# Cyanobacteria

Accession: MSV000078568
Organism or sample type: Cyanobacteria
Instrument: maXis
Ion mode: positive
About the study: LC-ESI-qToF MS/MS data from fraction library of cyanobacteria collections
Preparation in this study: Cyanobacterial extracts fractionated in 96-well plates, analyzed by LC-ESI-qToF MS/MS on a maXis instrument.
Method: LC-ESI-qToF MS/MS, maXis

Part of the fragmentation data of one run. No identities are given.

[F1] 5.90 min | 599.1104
243.155 9
261.167 19
263.098 9
269.063 10
324.894 11
441.734 10
481.149 11
578.135 34
597.321 9
599.113 100

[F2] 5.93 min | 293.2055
126.099 6
135.079 6
156.143 6
160.133 8
203.145 7
203.179 6
273.216 11
277.211 10
291.192 9
293.210 100

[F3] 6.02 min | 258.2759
172.066 6
176.011 7
184.984 6
195.174 6
207.184 6
219.098 6
220.148 6
237.108 6
256.300 23
258.279 100

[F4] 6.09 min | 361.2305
156.004 72
178.985 86
203.131 75
220.948 85
255.231 78
277.019 83
313.174 80
313.241 78
329.270 100
345.706 75

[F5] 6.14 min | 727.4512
189.077 8
203.086 9
299.141 8
316.174 9
329.158 8
388.146 11
442.132 8
444.855 10
591.270 10
727.459 100

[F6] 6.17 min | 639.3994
135.072 10
171.068 17
209.081 10
257.030 10
339.152 10
425.161 9
518.313 12
570.112 10
637.424 13
639.404 100

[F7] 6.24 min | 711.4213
149.094 9
158.977 9
210.089 9
288.158 18
291.119 8
333.178 11
572.894 8
598.344 13
612.362 17
711.427 100

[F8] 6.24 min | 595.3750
218.074 7
235.137 8
266.101 10
288.173 8
297.165 8
392.150 8
410.822 8
479.217 9
529.653 9
595.379 100

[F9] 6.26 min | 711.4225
283.206 3
288.152 8
333.175 8
522.152 3
598.346 7
600.356 3
612.359 12
613.368 5
665.482 3
711.429 100

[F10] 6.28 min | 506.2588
147.103 3
164.109 8
179.065 3
192.104 4
193.098 3
284.195 3
374.181 3
434.244 3
488.289 3
506.264 100

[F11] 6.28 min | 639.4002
215.097 3
216.121 3
411.246 3
506.298 3
525.344 3
545.815 3
553.296 3
575.121 3
637.375 3
639.408 100

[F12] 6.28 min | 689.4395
212.133 16
220.173 18
238.179 16
249.158 15
297.214 21
311.198 14
390.100 15
442.294 30
661.456 18
689.445 100

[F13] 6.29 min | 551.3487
107.969 7
305.176 7
364.086 7
456.143 7
508.920 6
545.792 7
548.222 15
549.212 13
549.317 6
551.354 100

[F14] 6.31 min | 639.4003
165.091 4
264.125 3
287.160 4
387.843 3
391.193 3
445.203 4
492.258 4
522.225 3
566.370 4
639.407 100

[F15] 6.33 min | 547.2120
176.087 9
205.120 12
206.130 9
255.873 9
284.164 8
344.139 9
478.291 11
524.309 10
544.858 9
547.216 100

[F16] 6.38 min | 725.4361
288.170 12
307.890 11
363.122 10
375.250 100
376.254 21
463.306 14
612.359 19
613.371 13
647.169 10
725.443 47

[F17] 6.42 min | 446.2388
151.927 5
264.173 6
331.188 8
375.253 10
376.253 6
380.271 5
396.717 5
426.162 5
444.189 5
446.242 100

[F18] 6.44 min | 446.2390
97.021 4
128.109 9
210.181 4
225.111 13
285.319 4
331.189 6
375.251 5
401.168 4
444.182 5
446.241 100

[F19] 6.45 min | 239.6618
59.895 42
104.048 36
151.046 37
189.098 37
204.117 78
205.115 68
206.116 38
216.118 37
218.135 100
225.144 70

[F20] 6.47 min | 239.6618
75.033 36
155.033 31
196.103 31
203.112 48
204.116 50
205.115 31
214.120 100
218.135 76
225.142 81
229.132 46

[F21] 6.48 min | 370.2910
95.046 11
121.063 12
134.089 11
152.080 9
165.089 13
227.128 100
228.131 18
326.107 11
368.212 12
370.293 9

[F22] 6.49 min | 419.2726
128.107 7
174.092 7
293.131 9
326.786 8
350.899 8
375.255 7
384.072 13
385.238 7
386.081 13
419.276 100

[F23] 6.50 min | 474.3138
245.113 41
260.123 88
274.142 100
275.151 47
375.252 44
434.259 69
441.257 47
442.252 34
449.288 47
472.339 48

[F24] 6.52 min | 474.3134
231.124 38
244.132 38
260.126 100
261.124 29
274.143 55
275.146 44
434.264 30
449.284 36
462.295 30
472.338 71

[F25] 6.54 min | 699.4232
185.019 8
220.095 11
224.926 8
290.180 14
375.250 24
600.355 20
601.357 8
605.721 7
653.440 7
699.430 100

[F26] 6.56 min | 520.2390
164.068 1
207.060 1
217.082 1
382.875 1
488.130 1
517.361 1
517.746 1
520.244 100

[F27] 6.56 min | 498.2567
147.044 14
155.027 12
164.073 11
183.022 11
370.234 14
466.235 100
467.236 52
468.233 37
469.238 13
498.261 22

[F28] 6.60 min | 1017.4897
367.091 10
518.988 8
520.244 100
521.246 31
522.241 38
523.246 13
531.284 10
582.132 8
661.050 7
951.545 10

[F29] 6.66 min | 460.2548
110.091 4
155.038 4
183.111 4
244.980 5
355.260 6
404.872 4
407.984 4
457.315 7
458.324 5
460.259 100

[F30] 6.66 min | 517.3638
91.058 13
133.976 12
137.021 13
142.060 12
205.106 13
329.201 13
401.189 18
480.019 17
515.357 12
517.368 100
